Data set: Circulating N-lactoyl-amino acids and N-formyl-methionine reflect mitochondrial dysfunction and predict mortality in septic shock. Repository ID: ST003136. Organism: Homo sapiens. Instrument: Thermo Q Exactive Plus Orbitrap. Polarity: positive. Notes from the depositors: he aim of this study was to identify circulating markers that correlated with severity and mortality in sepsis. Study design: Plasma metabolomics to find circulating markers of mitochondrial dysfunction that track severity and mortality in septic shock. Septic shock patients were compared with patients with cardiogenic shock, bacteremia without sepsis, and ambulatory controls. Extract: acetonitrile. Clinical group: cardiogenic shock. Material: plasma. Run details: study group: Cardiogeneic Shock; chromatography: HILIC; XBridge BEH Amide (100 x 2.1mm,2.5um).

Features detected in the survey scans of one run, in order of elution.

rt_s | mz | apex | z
378 | 486.977 | 9.0e5 | -
378 | 173.128 | 5.5e5 | -
378 | 503.008 | 4.3e5 | -
378 | 568.980 | 3.6e5 | -
378 | 545.019 | 3.5e5 | -
378 | 370.999 | 1.7e5 | -
378 | 105.004 | 1.5e5 | -
378 | 184.920 | 9.3e4 | -
378 | 136.048 | 7.1e4 | -
378 | 112.087 | 6.7e4 | -
379 | 464.995 | 1.1e6 | -
379 | 443.013 | 9.8e5 | -
379 | 155.043 | 6.6e5 | -
379 | 441.034 | 5.3e5 | 1
379 | 244.079 | 5.2e5 | -
379 | 217.155 | 1.6e5 | -
379 | 779.029 | 1.5e5 | -
379 | 445.011 | 1.3e5 | -
379 | 781.027 | 1.2e5 | -
379 | 261.077 | 9.4e4 | -
379 | 928.982 | 7.5e4 | -
379 | 331.111 | 7.5e4 | -
379 | 247.004 | 6.3e4 | -
379 | 181.058 | 6.2e4 | -
379 | 271.077 | 5.8e4 | -
379 | 142.035 | 5.8e4 | -
379 | 261.145 | 5.0e4 | -
379 | 334.137 | 4.5e4 | -
380 | 695.073 | 9.7e5 | 1
380 | 717.055 | 6.7e5 | 1
380 | 84.044 | 5.4e5 | -
380 | 739.036 | 4.2e5 | 1
380 | 148.060 | 3.3e5 | -
380 | 159.113 | 3.0e5 | -
380 | 353.023 | 3.0e5 | -
380 | 165.051 | 2.8e5 | -
380 | 375.005 | 2.7e5 | -
380 | 106.050 | 1.6e5 | -
380 | 227.064 | 1.6e5 | -
380 | 823.020 | 1.3e5 | -
380 | 285.070 | 1.3e5 | -
380 | 271.090 | 1.2e5 | -
380 | 78.765 | 1.2e5 | -
380 | 229.050 | 1.2e5 | -
380 | 209.073 | 1.1e5 | -
380 | 219.097 | 7.9e4 | -
380 | 231.066 | 7.3e4 | -
380 | 124.024 | 6.0e4 | -
380 | 217.118 | 3.8e4 | -
382 | 376.142 | 1.1e6 | -
382 | 214.059 | 3.5e5 | -
382 | 185.032 | 2.7e5 | -
382 | 379.150 | 2.2e5 | -
382 | 109.060 | 1.7e5 | -
382 | 263.056 | 1.5e5 | -
382 | 367.991 | 1.3e5 | -
382 | 259.061 | 1.2e5 | -
382 | 289.071 | 1.1e5 | -
382 | 845.001 | 9.7e4 | -
382 | 288.119 | 7.9e4 | -
382 | 251.100 | 7.8e4 | -
382 | 265.116 | 7.8e4 | -
382 | 324.149 | 5.2e4 | -
382 | 187.144 | 4.2e4 | -
383 | 249.119 | 7.5e4 | -
383 | 330.098 | 7.5e4 | -
383 | 229.129 | 6.8e4 | -
383 | 329.005 | 4.9e4 | -
383 | 360.127 | 4.5e4 | -
384 | 274.910 | 6.9e5 | -
384 | 296.918 | 2.3e5 | -
384 | 158.916 | 1.5e5 | -
384 | 263.124 | 1.2e5 | -
384 | 486.865 | 7.1e4 | -
384 | 570.847 | 5.2e4 | -
385 | 205.082 | 3.9e5 | -
385 | 318.900 | 3.1e5 | -
385 | 340.882 | 3.1e5 | -
385 | 129.139 | 2.7e5 | -
385 | 422.885 | 1.0e5 | -
385 | 424.864 | 9.1e4 | -
385 | 153.159 | 8.2e4 | -
385 | 82.052 | 7.7e4 | -
385 | 486.839 | 5.1e4 | -
385 | 146.081 | 4.8e4 | -
385 | 252.928 | 4.7e4 | -
385 | 170.105 | 4.1e4 | -
385 | 526.883 | 4.0e4 | -
385 | 552.810 | 4.0e4 | -
386 | 171.169 | 6.7e5 | 1
386 | 257.074 | 6.0e5 | 1
386 | 80.050 | 3.2e5 | -
386 | 118.123 | 2.7e5 | -
386 | 194.118 | 2.5e5 | -
386 | 83.060 | 2.5e5 | -
386 | 279.056 | 2.4e5 | -
386 | 125.071 | 2.1e5 | -
386 | 257.062 | 1.8e5 | -
386 | 108.056 | 1.4e5 | -
386 | 301.038 | 1.2e5 | -
386 | 156.082 | 1.2e5 | -
386 | 232.129 | 1.1e5 | -
386 | 81.045 | 1.1e5 | -
386 | 380.875 | 1.1e5 | -
386 | 349.172 | 9.2e4 | -
386 | 122.071 | 9.0e4 | -
386 | 446.846 | 8.3e4 | -
386 | 279.044 | 7.5e4 | -
386 | 98.071 | 7.2e4 | -
386 | 323.020 | 7.0e4 | -
386 | 206.122 | 7.0e4 | -
386 | 501.199 | 6.4e4 | -
386 | 138.066 | 5.5e4 | -
386 | 156.088 | 4.6e4 | -
386 | 528.849 | 4.2e4 | -
386 | 116.082 | 3.7e4 | -
388 | 162.112 | 8.8e5 | 1
388 | 124.087 | 7.0e5 | 1
388 | 147.113 | 3.8e5 | -
388 | 132.077 | 3.1e5 | -
388 | 194.033 | 2.8e5 | -
388 | 392.116 | 2.2e5 | -
388 | 371.187 | 2.0e5 | -
388 | 144.102 | 1.6e5 | -
388 | 102.055 | 1.5e5 | -
388 | 191.066 | 1.5e5 | -
388 | 337.153 | 1.4e5 | -
388 | 430.161 | 1.2e5 | -
388 | 399.127 | 1.1e5 | -
388 | 135.096 | 8.3e4 | -
388 | 204.123 | 8.3e4 | -
388 | 288.004 | 7.7e4 | -
388 | 329.030 | 5.8e4 | -
388 | 130.159 | 5.1e4 | -
388 | 153.066 | 5.0e4 | -
388 | 290.884 | 4.8e4 | -
388 | 151.070 | 4.7e4 | -
388 | 309.986 | 4.4e4 | -
388 | 532.215 | 4.4e4 | -
388 | 93.022 | 4.1e4 | -
388 | 213.048 | 3.8e4 | -
388 | 89.042 | 3.7e4 | -
389 | 299.135 | 9.1e4 | -
389 | 375.098 | 6.9e4 | -
389 | 175.119 | 4.4e4 | -
389 | 402.098 | 4.0e4 | -
389 | 156.011 | 3.7e4 | -
390 | 145.097 | 1.7e5 | -
390 | 368.002 | 1.3e5 | -
390 | 365.203 | 1.0e5 | -
390 | 342.016 | 8.5e4 | -
391 | 346.020 | 4.6e5 | -
391 | 320.035 | 3.6e5 | -
391 | 298.101 | 3.2e5 | -
393 | 143.118 | 7.1e5 | 1
393 | 364.171 | 3.3e5 | -
393 | 286.104 | 2.8e5 | -
393 | 305.145 | 2.4e5 | -
393 | 144.934 | 1.9e5 | -
393 | 213.087 | 1.4e5 | -
393 | 91.054 | 1.2e5 | -
393 | 285.120 | 1.0e5 | -
393 | 384.832 | 8.5e4 | -
393 | 228.098 | 6.7e4 | -
393 | 76.039 | 6.5e4 | -
393 | 408.179 | 6.3e4 | -
393 | 311.124 | 5.9e4 | -
393 | 420.793 | 5.5e4 | -
393 | 116.107 | 4.4e4 | -
394 | 132.066 | 1.0e6 | -
394 | 205.118 | 8.9e5 | -
394 | 382.837 | 6.3e5 | -
394 | 137.983 | 5.0e5 | -
394 | 435.017 | 3.5e5 | 1
394 | 183.965 | 3.3e5 | -
394 | 413.035 | 2.5e5 | 1
394 | 313.143 | 2.4e5 | 1
394 | 502.786 | 2.3e5 | -
394 | 456.998 | 2.3e5 | 1
394 | 257.932 | 2.2e5 | -
394 | 278.862 | 2.1e5 | -
394 | 144.982 | 2.0e5 | -
394 | 217.082 | 2.0e5 | -
394 | 134.045 | 1.9e5 | -
394 | 240.906 | 1.9e5 | -
394 | 161.128 | 1.9e5 | -
394 | 171.076 | 1.8e5 | -
394 | 114.055 | 1.8e5 | -
394 | 101.071 | 1.8e5 | -
394 | 264.884 | 1.6e5 | -
394 | 231.098 | 1.6e5 | -
394 | 133.061 | 1.6e5 | -
394 | 158.913 | 1.5e5 | -
394 | 236.090 | 1.5e5 | -
394 | 622.735 | 1.3e5 | -
394 | 398.811 | 1.2e5 | -
394 | 192.050 | 1.2e5 | -
394 | 256.300 | 8.8e4 | -
394 | 97.040 | 8.4e4 | -
394 | 554.966 | 7.9e4 | -
394 | 176.067 | 7.7e4 | -
394 | 89.035 | 7.2e4 | -
394 | 238.092 | 7.0e4 | -
394 | 576.947 | 6.9e4 | -
394 | 90.091 | 6.7e4 | -
394 | 120.011 | 6.6e4 | -
394 | 123.055 | 6.3e4 | -
394 | 644.717 | 6.3e4 | -
394 | 674.915 | 5.9e4 | -
394 | 154.061 | 5.7e4 | -
394 | 250.988 | 5.5e4 | -
394 | 696.897 | 5.4e4 | -
394 | 148.073 | 4.9e4 | -
394 | 126.066 | 4.8e4 | -
394 | 219.098 | 4.8e4 | -
394 | 327.008 | 4.6e4 | -
394 | 85.048 | 4.5e4 | -
394 | 192.032 | 4.3e4 | -
394 | 115.095 | 4.2e4 | -
394 | 155.070 | 4.1e4 | -
394 | 175.108 | 3.9e4 | -
394 | 87.046 | 3.7e4 | -
395 | 143.118 | 1.0e6 | 1
395 | 284.870 | 4.1e5 | -
395 | 75.055 | 3.7e5 | -
395 | 74.096 | 3.3e5 | -
395 | 317.056 | 3.3e5 | 1
395 | 104.071 | 2.8e5 | -
395 | 404.819 | 2.7e5 | -
395 | 93.065 | 1.9e5 | -
395 | 90.055 | 1.3e5 | -
395 | 524.768 | 1.2e5 | -
395 | 214.032 | 1.2e5 | -
395 | 426.801 | 9.9e4 | -
395 | 128.071 | 9.6e4 | -
395 | 230.116 | 8.4e4 | -
395 | 300.844 | 8.3e4 | -
395 | 262.176 | 7.8e4 | -
395 | 363.224 | 7.5e4 | -
395 | 166.916 | 6.8e4 | -
395 | 152.071 | 6.8e4 | -
395 | 261.108 | 6.6e4 | -
395 | 136.062 | 6.3e4 | -
395 | 375.187 | 6.1e4 | -
395 | 135.080 | 5.7e4 | -
395 | 117.066 | 5.6e4 | -
395 | 101.035 | 5.5e4 | -
395 | 117.074 | 5.4e4 | -
395 | 546.750 | 4.9e4 | -
395 | 89.071 | 4.8e4 | -
395 | 120.056 | 4.8e4 | -
395 | 190.108 | 4.4e4 | -
395 | 406.814 | 4.4e4 | -
395 | 84.081 | 4.0e4 | -
395 | 172.133 | 3.8e4 | -
395 | 122.096 | 3.6e4 | -
395 | 173.092 | 3.6e4 | -
396 | 157.080 | 9.7e5 | -
396 | 204.913 | 3.1e5 | -
396 | 246.924 | 1.9e5 | -
396 | 180.894 | 1.7e5 | -
396 | 157.074 | 1.6e5 | -
396 | 322.826 | 6.7e4 | -
396 | 119.086 | 5.1e4 | -
396 | 205.086 | 4.0e4 | -
396 | 598.929 | 3.9e4 | -
397 | 178.059 | 8.2e5 | -
397 | 122.081 | 7.9e5 | -
397 | 88.076 | 4.5e5 | -
397 | 180.088 | 4.1e5 | -
397 | 162.076 | 2.5e5 | -
397 | 168.946 | 1.7e5 | -
397 | 192.074 | 1.3e5 | -
397 | 133.097 | 5.0e4 | -
399 | 157.061 | 2.3e5 | -
400 | 143.082 | 7.5e5 | -
400 | 86.060 | 4.9e5 | -
400 | 75.947 | 3.7e5 | -
400 | 318.087 | 3.4e5 | -
400 | 124.037 | 2.0e5 | -
401 | 74.060 | 2.9e5 | -
401 | 75.946 | 1.4e5 | -
401 | 97.076 | 1.1e5 | -
402 | 86.060 | 1.1e6 | -
402 | 645.118 | 9.1e5 | 1
402 | 627.128 | 7.8e5 | -
402 | 293.436 | 4.1e5 | -
402 | 77.800 | 3.8e5 | -
402 | 203.103 | 3.1e5 | -
402 | 73.398 | 3.0e5 | -
402 | 73.524 | 2.7e5 | -
402 | 295.856 | 2.6e5 | -
402 | 101.047 | 2.4e5 | -
402 | 70.065 | 2.1e5 | -
402 | 72.081 | 1.5e5 | -
403 | 371.075 | 1.0e6 | -
403 | 166.026 | 9.7e5 | -
403 | 498.060 | 8.6e5 | -
403 | 175.031 | 8.5e5 | -
403 | 390.082 | 5.9e5 | -
403 | 82.759 | 4.8e5 | -
403 | 146.044 | 4.6e5 | -
403 | 339.035 | 4.1e5 | -
403 | 676.046 | 3.8e5 | -
403 | 507.055 | 3.7e5 | -
403 | 292.761 | 3.2e5 | -
403 | 176.055 | 2.8e5 | -
403 | 113.071 | 1.6e5 | -
403 | 99.092 | 1.5e5 | -
404 | 293.159 | 9.5e5 | -
404 | 287.054 | 8.6e5 | -
404 | 132.061 | 2.9e5 | -
404 | 683.065 | 2.8e5 | -
404 | 74.060 | 2.5e5 | -
404 | 638.101 | 2.1e5 | -
406 | 429.012 | 2.6e5 | -
406 | 140.002 | 1.7e5 | -
407 | 83.060 | 3.7e5 | -
407 | 78.768 | 2.4e5 | -
407 | 203.139 | 2.0e5 | -
407 | 109.060 | 1.1e5 | -
408 | 120.066 | 1.8e5 | -
408 | 937.206 | 1.5e5 | -
408 | 79.019 | 4.2e4 | -
409 | 80.049 | 3.1e5 | -
409 | 346.020 | 2.5e5 | -
409 | 104.992 | 1.8e5 | -
409 | 292.925 | 1.2e5 | -
409 | 337.124 | 1.1e5 | -
409 | 106.050 | 9.8e4 | -
409 | 266.160 | 9.6e4 | -
409 | 351.159 | 8.9e4 | -
409 | 160.133 | 8.0e4 | -
409 | 166.086 | 6.9e4 | -
409 | 677.051 | 5.9e4 | -
409 | 120.081 | 4.1e4 | -
409 | 160.080 | 3.9e4 | -
410 | 134.045 | 1.3e5 | -
410 | 237.097 | 6.9e4 | -
411 | 349.017 | 4.9e5 | -
411 | 315.105 | 4.8e5 | -
411 | 393.057 | 3.5e5 | -
411 | 629.153 | 2.4e5 | -
411 | 667.100 | 2.1e5 | 1
411 | 523.072 | 2.0e5 | -
411 | 344.014 | 1.9e5 | -
411 | 351.013 | 1.7e5 | -
411 | 407.214 | 1.2e5 | -
411 | 959.189 | 9.8e4 | -
411 | 250.111 | 9.2e4 | -
411 | 192.050 | 8.9e4 | -
411 | 310.132 | 7.4e4 | -
411 | 277.103 | 7.2e4 | -
411 | 155.070 | 6.1e4 | -
411 | 137.071 | 5.3e4 | -
411 | 318.060 | 5.3e4 | -
411 | 639.105 | 4.9e4 | -
411 | 721.104 | 4.7e4 | -
411 | 153.066 | 4.6e4 | -
411 | 115.123 | 4.1e4 | -
413 | 323.181 | 1.0e6 | -
413 | 282.058 | 9.7e5 | 1
413 | 315.095 | 8.3e5 | -
413 | 451.167 | 5.7e5 | -
413 | 329.201 | 5.6e5 | -
413 | 473.149 | 5.3e5 | -
413 | 451.203 | 2.1e5 | 1
413 | 315.145 | 1.9e5 | -
413 | 127.050 | 1.3e5 | -
413 | 171.076 | 1.2e5 | -
413 | 408.180 | 1.1e5 | -
413 | 159.113 | 1.1e5 | -
413 | 81.045 | 9.4e4 | -
413 | 276.196 | 8.6e4 | -
413 | 279.159 | 8.5e4 | -
413 | 145.061 | 7.3e4 | -
413 | 346.132 | 6.6e4 | -
413 | 263.088 | 5.5e4 | -
413 | 146.118 | 4.8e4 | -
413 | 381.168 | 4.7e4 | -
414 | 129.102 | 4.2e5 | 1
414 | 337.196 | 1.1e5 | -
414 | 171.090 | 8.1e4 | -
414 | 364.142 | 7.8e4 | -
414 | 182.081 | 7.1e4 | -
414 | 188.092 | 5.8e4 | -
414 | 204.098 | 4.7e4 | -
415 | 394.146 | 4.2e5 | -
415 | 114.066 | 3.3e5 | -
415 | 416.128 | 2.0e5 | -
415 | 630.155 | 6.1e4 | -
415 | 660.081 | 5.9e4 | -
415 | 981.170 | 4.9e4 | -
415 | 175.108 | 4.8e4 | -
416 | 129.102 | 1.1e6 | 1
416 | 75.055 | 4.5e5 | -
416 | 317.056 | 3.4e5 | -
416 | 128.953 | 2.8e5 | -
416 | 85.040 | 1.6e5 | -
416 | 157.061 | 1.6e5 | -
